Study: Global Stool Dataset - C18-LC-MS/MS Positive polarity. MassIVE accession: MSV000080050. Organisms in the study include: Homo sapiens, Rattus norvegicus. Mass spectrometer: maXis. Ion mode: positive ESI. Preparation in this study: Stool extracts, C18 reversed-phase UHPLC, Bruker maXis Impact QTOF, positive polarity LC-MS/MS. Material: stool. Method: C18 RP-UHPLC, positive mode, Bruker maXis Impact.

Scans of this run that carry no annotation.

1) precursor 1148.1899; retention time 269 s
> 141.052/112
> 155.072/282
> 156.077/107
> 173.078/139
> 205.112/115
> 861.120/259
> 861.464/112
> 861.655/162
> 1121.854/112
> 1122.177/143
> 1122.809/118
> 1133.201/163
> 1136.510/122
> 1136.809/107
> 1141.837/128
> 1142.191/114
> 1142.500/239
> 1148.189/999

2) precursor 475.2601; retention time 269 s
> 120.081/512
> 129.106/306
> 136.079/252
> 138.091/227
> 144.085/231
> 159.096/374
> 166.090/227
> 168.101/282
> 180.102/999
> 181.103/216
> 182.120/205
> 226.124/270
> 229.156/319
> 245.130/254
> 277.106/300
> 349.154/524
> 350.163/209
> 475.262/763

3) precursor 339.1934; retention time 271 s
> 136.076/483
> 164.071/999
> 165.074/93
> 182.082/174

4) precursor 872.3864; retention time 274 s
> 120.081/508
> 130.066/350
> 136.076/330
> 137.077/264
> 155.069/296
> 159.090/359
> 180.101/409
> 182.081/336
> 211.065/270
> 229.155/546
> 231.098/334
> 237.041/236
> 282.149/238
> 397.177/306
> 434.115/280
> 843.616/290
> 844.107/264
> 872.376/999

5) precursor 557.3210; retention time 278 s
> 102.054/133
> 115.051/187
> 156.100/170
> 180.101/232
> 183.112/398
> 187.071/121
> 197.104/176
> 201.125/999
> 202.126/119
> 211.109/250
> 215.131/101
> 244.094/282
> 258.107/104
> 268.127/161
> 310.187/144
> 315.124/122
> 316.126/122
> 458.311/282

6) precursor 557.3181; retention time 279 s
> 156.107/237
> 166.085/282
> 180.100/445
> 183.113/579
> 185.127/243
> 187.067/506
> 187.148/237
> 201.087/287
> 201.122/999
> 211.106/468
> 215.136/315
> 244.092/481
> 247.126/236
> 297.151/270
> 310.186/390
> 315.136/350
> 325.147/366
> 458.310/494

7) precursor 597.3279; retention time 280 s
> 136.074/118
> 164.072/89
> 166.086/135
> 178.088/91
> 180.100/246
> 215.134/87
> 263.137/101
> 303.171/85
> 344.174/113
> 345.182/774
> 346.182/209
> 470.266/541
> 471.266/149
> 472.245/999
> 473.249/234
> 474.252/81
> 595.341/83
> 597.328/796

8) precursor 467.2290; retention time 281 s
> 110.073/399
> 120.077/222
> 150.054/999
> 151.059/214
> 152.070/295
> 156.077/292
> 159.089/278
> 168.102/233
> 180.104/380
> 207.103/257
> 281.125/524
> 282.129/227
> 299.114/187
> 301.155/559
> 305.136/192
> 318.133/197
> 337.170/185
> 465.236/227

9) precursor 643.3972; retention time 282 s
> 108.078/68
> 120.078/92
> 129.100/86
> 150.053/61
> 157.132/144
> 166.085/255
> 168.102/92
> 180.101/801
> 181.104/60
> 185.129/197
> 229.115/153
> 245.165/115
> 305.185/999
> 306.190/186
> 342.202/106
> 361.175/109
> 413.239/142
> 526.327/77

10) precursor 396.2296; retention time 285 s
> 126.090/41
> 138.090/42
> 180.101/999
> 181.104/124
> 190.085/100
> 351.167/107

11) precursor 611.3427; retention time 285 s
> 164.072/71
> 166.085/110
> 180.101/143
> 285.151/52
> 343.163/449
> 344.171/579
> 345.179/835
> 346.182/127
> 468.249/143
> 469.250/64
> 470.263/732
> 471.264/166
> 484.244/94
> 485.249/77
> 486.258/615
> 487.260/166
> 609.327/205
> 611.341/999

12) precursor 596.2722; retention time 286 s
> 136.074/68
> 171.148/80
> 180.102/270
> 185.127/109
> 258.108/64
> 284.196/159
> 290.130/65
> 292.095/999
> 293.098/123
> 294.091/82
> 345.180/427
> 346.183/100
> 397.281/96
> 470.261/305
> 471.267/115
> 472.242/761
> 473.243/248
> 594.286/65

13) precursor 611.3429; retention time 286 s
> 166.086/104
> 180.101/81
> 343.164/157
> 344.171/329
> 345.180/999
> 346.182/200
> 347.187/40
> 468.250/57
> 470.264/812
> 471.268/248
> 472.271/50
> 486.259/680
> 487.262/231
> 488.261/55
> 609.326/107
> 611.344/902

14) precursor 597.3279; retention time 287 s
> 136.074/82
> 157.132/62
> 168.101/87
> 180.101/222
> 182.080/61
> 185.126/127
> 227.171/61
> 284.193/124
> 292.095/999
> 293.098/115
> 294.094/70
> 345.180/302
> 346.183/73
> 397.279/68
> 470.265/304
> 472.244/421
> 473.247/108
> 597.325/472

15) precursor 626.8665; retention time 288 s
> 120.078/359
> 155.075/226
> 180.099/999
> 193.105/229
> 215.138/978
> 216.135/209
> 284.102/245
> 301.153/243
> 307.122/245
> 317.059/246
> 343.167/227
> 344.166/524
> 358.161/214
> 502.261/252
> 530.176/227
> 606.308/227
> 609.333/298
> 624.333/272

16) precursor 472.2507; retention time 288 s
> 126.089/72
> 168.077/42
> 168.103/43
> 180.103/150
> 181.103/55
> 182.089/58
> 229.153/142
> 287.142/48
> 288.154/47
> 301.166/117
> 329.157/55
> 345.183/81
> 346.181/59
> 347.170/999
> 348.173/291
> 349.172/71
> 368.253/44
> 472.254/164

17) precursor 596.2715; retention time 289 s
> 136.075/103
> 168.097/104
> 180.101/436
> 214.057/108
> 226.110/113
> 288.131/113
> 292.094/999
> 293.101/99
> 345.182/260
> 452.168/177
> 470.180/555
> 470.262/208
> 471.181/280
> 471.255/101
> 472.244/303
> 473.243/142
> 474.245/129
> 594.302/125

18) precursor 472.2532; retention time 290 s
> 126.093/66
> 168.075/75
> 168.104/61
> 180.102/167
> 182.092/292
> 229.100/62
> 229.152/141
> 256.099/66
> 301.161/87
> 303.175/71
> 309.082/64
> 345.179/149
> 346.181/76
> 347.171/999
> 348.176/104
> 349.181/62
> 430.221/80
> 472.255/197

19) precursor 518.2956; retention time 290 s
> 110.071/123
> 120.079/135
> 140.079/112
> 158.092/96
> 160.121/91
> 178.098/209
> 180.102/518
> 196.107/749
> 208.106/121
> 210.112/103
> 213.121/115
> 225.119/110
> 226.117/999
> 227.119/159
> 396.332/102
> 515.254/114
> 516.253/136
> 518.294/227

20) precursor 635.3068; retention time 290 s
> 111.043/61
> 180.102/167
> 182.075/80
> 217.137/67
> 245.128/66
> 299.096/65
> 302.158/64
> 331.154/91
> 343.164/999
> 344.171/577
> 345.167/72
> 400.118/67
> 466.234/89
> 467.245/79
> 510.226/66
> 512.244/69
> 633.337/297
> 635.302/300

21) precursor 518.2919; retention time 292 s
> 107.049/342
> 110.073/379
> 124.040/628
> 139.038/260
> 168.101/327
> 180.102/882
> 183.084/254
> 196.106/613
> 208.106/277
> 210.121/260
> 218.058/257
> 224.092/888
> 225.122/394
> 226.116/999
> 375.161/272
> 391.195/371
> 516.272/826
> 518.294/281

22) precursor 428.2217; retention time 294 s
> 120.082/467
> 150.092/211
> 159.088/305
> 166.086/199
> 167.086/272
> 180.103/464
> 210.114/307
> 225.096/260
> 243.117/999
> 279.137/211
> 293.156/219
> 302.146/223
> 303.133/554
> 304.134/285
> 323.094/188
> 350.193/360
> 368.197/265
> 426.237/242

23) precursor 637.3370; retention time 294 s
> 343.173/345
> 344.181/999
> 345.183/193
> 469.267/163
> 470.271/54
> 512.251/106
> 637.338/338

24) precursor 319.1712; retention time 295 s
> 126.093/264
> 136.079/284
> 164.073/265
> 180.103/388
> 196.097/224
> 198.117/339
> 211.128/493
> 212.132/231
> 225.143/256
> 269.134/282
> 270.140/588
> 271.148/645
> 283.151/250
> 284.156/447
> 285.164/999
> 286.169/199
> 298.173/213
> 299.181/308

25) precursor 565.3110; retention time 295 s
> 126.089/218
> 136.082/224
> 168.104/203
> 180.105/708
> 227.158/484
> 262.088/224
> 271.148/719
> 272.155/999
> 286.141/255
> 303.178/198
> 345.182/264
> 395.229/242
> 397.245/240
> 439.196/277
> 440.210/191
> 441.219/193
> 442.242/199
> 565.311/326

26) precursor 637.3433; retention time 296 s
> 343.174/572
> 344.184/999
> 345.185/347
> 469.268/244
> 470.272/77
> 512.252/170
> 513.255/60
> 637.342/423

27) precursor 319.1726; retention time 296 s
> 108.045/227
> 124.080/227
> 126.095/250
> 136.077/226
> 164.073/400
> 180.107/241
> 198.119/305
> 211.126/521
> 225.143/311
> 269.133/279
> 270.141/378
> 271.151/611
> 272.153/240
> 283.148/440
> 284.158/678
> 285.165/999
> 286.167/248
> 299.183/400

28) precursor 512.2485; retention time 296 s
> 110.072/331
> 120.083/615
> 136.079/394
> 150.088/377
> 168.104/405
> 169.107/319
> 180.105/999
> 185.164/338
> 191.071/307
> 222.108/305
> 224.100/300
> 229.161/354
> 263.144/398
> 292.122/370
> 303.086/312
> 387.199/359
> 389.216/354
> 414.342/438

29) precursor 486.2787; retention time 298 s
> 178.100/54
> 182.092/60
> 196.111/111
> 343.181/93
> 345.150/55
> 359.201/65
> 361.193/999
> 362.197/205
> 486.280/265

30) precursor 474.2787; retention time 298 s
> 136.089/133
> 168.105/56
> 170.093/55
> 180.104/94
> 182.095/999
> 183.096/79
> 474.279/127

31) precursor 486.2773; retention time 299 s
> 178.100/61
> 180.105/81
> 196.110/174
> 343.180/93
> 344.183/47
> 345.150/64
> 359.200/208
> 360.200/81
> 361.192/999
> 362.194/238
> 484.287/94
> 486.278/294

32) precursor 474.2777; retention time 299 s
> 136.088/174
> 168.102/67
> 170.092/63
> 180.103/86
> 182.095/999
> 183.097/98
> 346.187/44
> 471.274/43
> 474.280/116

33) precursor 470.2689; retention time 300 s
> 110.072/72
> 126.092/54
> 152.070/57
> 156.077/152
> 166.086/195
> 167.090/55
> 178.089/41
> 180.103/161
> 272.150/47
> 285.161/117
> 327.170/42
> 344.175/127
> 345.183/999
> 346.186/236
> 347.183/43
> 470.269/472

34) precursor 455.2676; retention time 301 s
> 123.093/56
> 135.093/56
> 163.087/85
> 165.103/143
> 178.086/94
> 180.102/114
> 229.049/86
> 270.163/51
> 271.146/325
> 272.152/48
> 288.172/326
> 289.174/87
> 312.175/58
> 330.183/999
> 331.185/231
> 332.187/50
> 413.253/50
> 455.267/140

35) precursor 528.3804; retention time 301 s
> 120.081/256
> 138.054/277
> 150.095/163
> 151.095/198
> 157.133/322
> 163.095/194
> 168.101/170
> 180.103/999
> 185.129/336
> 209.092/173
> 228.072/266
> 229.157/301
> 237.122/217
> 238.109/508
> 270.116/186
> 284.197/279
> 359.177/191
> 403.193/175

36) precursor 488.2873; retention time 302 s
> 110.071/57
> 178.097/270
> 179.099/41
> 180.101/68
> 184.107/68
> 196.108/999
> 197.111/120
> 488.287/195

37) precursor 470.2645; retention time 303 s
> 110.072/102
> 120.080/158
> 126.090/121
> 156.074/114
> 166.085/89
> 177.101/127
> 180.103/235
> 181.098/79
> 182.095/55
> 229.154/66
> 285.159/96
> 344.169/138
> 345.181/999
> 346.131/109
> 346.183/229
> 347.181/53
> 355.164/60
> 470.265/512

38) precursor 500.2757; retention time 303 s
> 108.080/173
> 160.075/138
> 166.083/139
> 168.099/189
> 180.101/813
> 196.097/150
> 210.094/171
> 210.124/154
> 260.124/150
> 288.124/141
> 343.167/279
> 357.177/206
> 358.185/194
> 374.184/292
> 375.191/999
> 376.197/170
> 377.133/271
> 500.278/621

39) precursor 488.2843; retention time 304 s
> 110.070/66
> 168.101/40
> 178.096/332
> 179.098/40
> 180.100/105
> 184.106/76
> 196.107/999
> 197.109/95
> 488.283/150

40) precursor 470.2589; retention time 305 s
> 126.090/73
> 166.084/120
> 180.099/64
> 272.147/44
> 285.155/48
> 344.167/80
> 345.177/999
> 346.179/222
> 470.259/440

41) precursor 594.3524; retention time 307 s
> 110.069/138
> 120.079/254
> 129.099/140
> 153.045/126
> 155.070/152
> 156.077/140
> 159.105/129
> 180.098/452
> 226.118/159
> 263.131/376
> 292.086/146
> 303.163/999
> 304.168/171
> 344.186/910
> 345.198/185
> 469.272/807
> 470.266/310
> 594.351/342

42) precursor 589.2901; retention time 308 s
> 120.080/157
> 150.087/149
> 166.084/149
> 168.095/136
> 180.097/400
> 267.136/149
> 271.134/299
> 281.120/152
> 297.154/524
> 298.155/322
> 406.203/522
> 407.202/203
> 419.212/258
> 420.218/256
> 421.226/999
> 422.232/376
> 587.264/174
> 589.290/412

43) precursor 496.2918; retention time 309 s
> 104.103/108
> 124.996/59
> 160.068/50
> 166.060/74
> 166.084/67
> 168.097/63
> 171.081/63
> 180.098/200
> 181.095/59
> 184.069/999
> 185.074/79
> 206.075/59
> 259.100/53
> 317.119/63
> 347.116/54
> 475.351/177
> 476.353/96
> 478.277/54

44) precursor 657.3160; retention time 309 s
> 136.069/257
> 180.096/980
> 247.138/395
> 275.171/487
> 303.156/330
> 343.161/596
> 344.162/921
> 345.176/924
> 416.182/265
> 469.257/311
> 470.253/583
> 471.260/556
> 512.217/309
> 532.241/497
> 533.238/360
> 637.300/374
> 655.307/619
> 657.312/999

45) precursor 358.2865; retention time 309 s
> 120.080/67
> 124.073/69
> 132.080/63
> 149.046/78
> 169.091/76
> 175.076/89
> 187.076/71
> 188.157/178
> 194.074/73
> 213.077/62
> 216.191/149
> 247.056/62
> 254.124/66
> 289.170/82
> 294.101/78
> 295.066/82
> 295.097/67
> 358.288/999

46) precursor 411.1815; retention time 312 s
> 118.064/84
> 130.064/70
> 131.070/93
> 144.078/74
> 162.086/49
> 164.067/123
> 166.082/44
> 180.098/141
> 181.076/52
> 190.082/720
> 190.113/46
> 191.083/113
> 235.101/56
> 280.199/45
> 351.163/999
> 351.223/64
> 352.165/198
> 411.185/160

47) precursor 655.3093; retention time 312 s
> 156.072/110
> 168.099/160
> 180.097/999
> 181.098/236
> 187.141/113
> 229.116/111
> 255.086/115
> 299.173/130
> 302.138/113
> 305.180/137
> 343.159/236
> 344.160/311
> 345.170/204
> 468.243/141
> 470.260/251
> 530.213/333
> 653.297/123
> 653.363/108

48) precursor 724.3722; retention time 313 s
> 108.080/44
> 120.078/57
> 129.099/32
> 180.096/61
> 307.123/71
> 309.137/35
> 357.171/32
> 470.255/53
> 473.203/53
> 474.212/395
> 475.216/123
> 599.291/729
> 599.411/35
> 600.296/296
> 601.300/74
> 722.362/50
> 724.373/999

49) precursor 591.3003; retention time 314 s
> 120.078/142
> 180.097/360
> 271.133/89
> 272.144/446
> 297.152/377
> 298.158/959
> 299.167/200
> 343.157/342
> 344.160/190
> 345.167/159
> 422.231/122
> 423.241/132
> 466.220/999
> 467.223/247
> 468.231/205
> 469.241/137
> 589.282/137
> 591.300/971

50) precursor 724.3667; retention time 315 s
> 116.064/48
> 120.075/65
> 129.100/55
> 159.085/53
> 180.098/114
> 200.104/45
> 262.110/41
> 295.127/50
> 303.158/41
> 307.118/54
> 330.156/39
> 474.209/334
> 474.287/53
> 475.212/95
> 599.287/793
> 600.289/251
> 722.362/61
> 724.369/999

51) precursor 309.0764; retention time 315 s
> 180.076/56
> 195.053/42
> 205.070/65
> 206.078/210
> 207.083/155
> 216.056/43
> 217.068/61
> 221.064/47
> 232.056/97
> 235.078/78
> 236.077/47
> 245.059/44
> 263.072/999
> 264.073/281
> 265.079/46
> 281.080/93

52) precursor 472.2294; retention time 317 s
> 124.072/52
> 168.059/75
> 180.096/999
> 181.098/112
> 303.160/175
> 347.149/154

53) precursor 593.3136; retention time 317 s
> 343.154/553
> 344.161/999
> 345.167/502
> 346.171/78
> 468.233/274
> 469.240/188
> 470.249/551
> 471.252/117
> 593.314/402

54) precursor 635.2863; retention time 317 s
> 180.094/70
> 343.117/393
> 344.121/79
> 344.161/123
> 345.164/45
> 510.206/999
> 511.210/341
> 512.207/80
> 635.287/339

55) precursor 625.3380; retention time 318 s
> 180.094/59
> 301.144/156
> 329.137/77
> 343.153/179
> 344.161/405
> 345.163/99
> 466.219/97
> 467.226/72
> 468.233/999
> 469.237/396
> 470.238/75
> 593.313/630
> 594.315/271
> 595.317/61

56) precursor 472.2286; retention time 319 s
> 108.076/42
> 124.072/58
> 139.035/61
> 150.087/46
> 168.061/117
> 168.095/314
> 180.095/999
> 181.099/212
> 293.176/57
> 303.159/271
> 304.165/48
> 345.167/113
> 347.148/185
> 348.150/51
> 470.247/66

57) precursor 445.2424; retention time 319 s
> 128.064/166
> 156.093/91
> 166.082/100
> 168.096/100
> 180.097/245
> 181.098/80
> 197.114/85
> 215.101/86
> 265.079/78
> 273.215/84
> 275.165/80
> 298.171/89
> 322.114/138
> 333.153/80
> 368.270/118
> 428.296/105
> 430.317/999
> 430.415/82

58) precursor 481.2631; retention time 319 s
> 175.068/446
> 177.083/392
> 180.095/707
> 189.128/403
> 191.100/420
> 209.126/346
> 217.116/437
> 227.137/494
> 243.130/350
> 265.151/751
> 279.164/361
> 283.156/527
> 307.160/999
> 325.168/461
> 339.180/439
> 359.140/440
> 367.180/392
> 445.243/779

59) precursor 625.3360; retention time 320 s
> 180.094/78
> 289.143/40
> 301.143/161
> 329.137/76
> 343.150/199
> 344.159/472
> 345.162/98
> 466.216/58
> 467.221/40
> 468.232/999
> 469.236/355
> 470.235/74
> 593.311/692
> 594.314/280
> 595.315/63

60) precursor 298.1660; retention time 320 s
> 124.071/213
> 126.087/242
> 136.069/237
> 152.065/190
> 164.066/200
> 166.079/459
> 178.077/184
> 180.094/240
> 198.108/153
> 211.114/392
> 212.121/389
> 213.129/352
> 225.129/329
> 226.134/173
> 271.133/175
> 272.140/299
> 285.148/999
> 286.151/258

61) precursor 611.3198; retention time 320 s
> 120.078/202
> 126.088/175
> 180.095/843
> 199.137/150
> 301.147/143
> 329.133/301
> 343.150/172
> 344.160/446
> 467.218/120
> 468.231/977
> 469.233/305
> 470.236/197
> 486.241/134
> 593.308/999
> 594.313/345
> 595.319/184
> 609.288/132
> 611.318/175

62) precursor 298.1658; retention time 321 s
> 124.071/188
> 126.086/317
> 152.063/236
> 164.064/152
> 166.079/706
> 178.079/212
> 180.093/250
> 198.106/182
> 211.113/338
> 212.121/313
> 213.128/329
> 225.130/334
> 227.144/177
> 270.124/150
> 271.133/229
> 272.139/189
> 285.147/999
> 286.151/240

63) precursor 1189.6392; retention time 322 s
> 470.245/50
> 593.309/105
> 595.326/999
> 596.328/363
> 597.331/98

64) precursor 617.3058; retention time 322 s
> 148.066/253
> 180.093/187
> 190.076/378
> 202.073/636
> 203.080/124
> 281.150/179
> 315.153/549
> 316.156/118
> 327.155/300
> 367.147/259
> 383.112/158
> 470.249/112
> 471.236/114
> 492.226/905
> 493.230/314
> 595.321/118
> 615.298/101
> 617.306/999

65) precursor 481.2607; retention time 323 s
> 159.111/458
> 161.126/546
> 171.109/568
> 173.125/603
> 185.124/493
> 187.139/500
> 227.135/407
> 231.131/414
> 233.144/429
> 243.128/679
> 309.172/493
> 315.218/999
> 327.183/484
> 339.217/432
> 367.213/491
> 369.190/410
> 375.238/509
> 385.220/444

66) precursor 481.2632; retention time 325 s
> 145.095/428
> 159.111/455
> 161.127/577
> 171.111/511
> 173.128/417
> 187.140/491
> 227.135/469
> 231.131/396
> 233.143/411
> 241.148/439
> 243.127/524
> 303.148/456
> 309.173/657
> 315.221/999
> 339.218/508
> 369.191/543
> 375.240/458
> 385.221/474

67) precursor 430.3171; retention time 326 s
> 110.063/82
> 121.064/95
> 128.067/163
> 133.095/95
> 136.072/79
> 168.094/129
> 180.101/116
> 181.094/91
> 193.115/130
> 257.105/73
> 277.087/81
> 295.103/73
> 303.129/74
> 303.161/84
> 307.101/74
> 313.102/80
> 414.253/79
> 430.315/999

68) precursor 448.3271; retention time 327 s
> 128.066/209
> 161.126/43
> 273.212/46
> 430.318/999
> 431.320/302
> 432.324/50

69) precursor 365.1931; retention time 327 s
> 105.067/163
> 108.077/171
> 126.088/373
> 137.054/190
> 155.070/205
> 162.083/280
> 166.077/181
> 167.074/195
> 168.101/159
> 180.095/999
> 181.096/260
> 189.044/234
> 219.141/168
> 238.095/219
> 240.115/462
> 249.110/154
> 266.076/180
> 277.095/159

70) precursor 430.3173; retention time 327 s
> 125.095/228
> 128.066/381
> 139.037/263
> 149.091/487
> 150.087/328
> 166.083/241
> 168.096/241
> 175.111/298
> 180.096/612
> 187.076/241
> 189.054/312
> 193.113/383
> 217.115/277
> 261.121/271
> 266.116/235
> 297.177/336
> 308.145/261
> 430.315/999

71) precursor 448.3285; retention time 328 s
> 128.066/233
> 161.127/102
> 180.096/50
> 273.213/71
> 430.318/999
> 431.320/310

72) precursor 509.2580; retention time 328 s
> 133.100/86
> 138.085/78
> 144.077/253
> 145.083/78
> 168.096/187
> 174.047/76
> 180.096/999
> 181.097/168
> 211.141/82
> 217.089/166
> 227.137/78
> 263.126/77
> 285.107/78
> 293.174/131
> 303.121/79
> 351.165/132
> 388.159/157
> 507.300/86

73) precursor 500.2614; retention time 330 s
> 129.062/254
> 130.057/280
> 150.090/259
> 166.082/585
> 168.095/320
> 178.085/288
> 180.097/999
> 188.069/280
> 206.112/389
> 210.111/404
> 253.093/248
> 278.117/271
> 333.172/427
> 345.131/290
> 345.235/341
> 376.126/290
> 407.205/299
> 500.261/250

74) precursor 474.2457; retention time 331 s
> 168.096/105
> 180.096/999
> 181.099/165
> 347.149/41
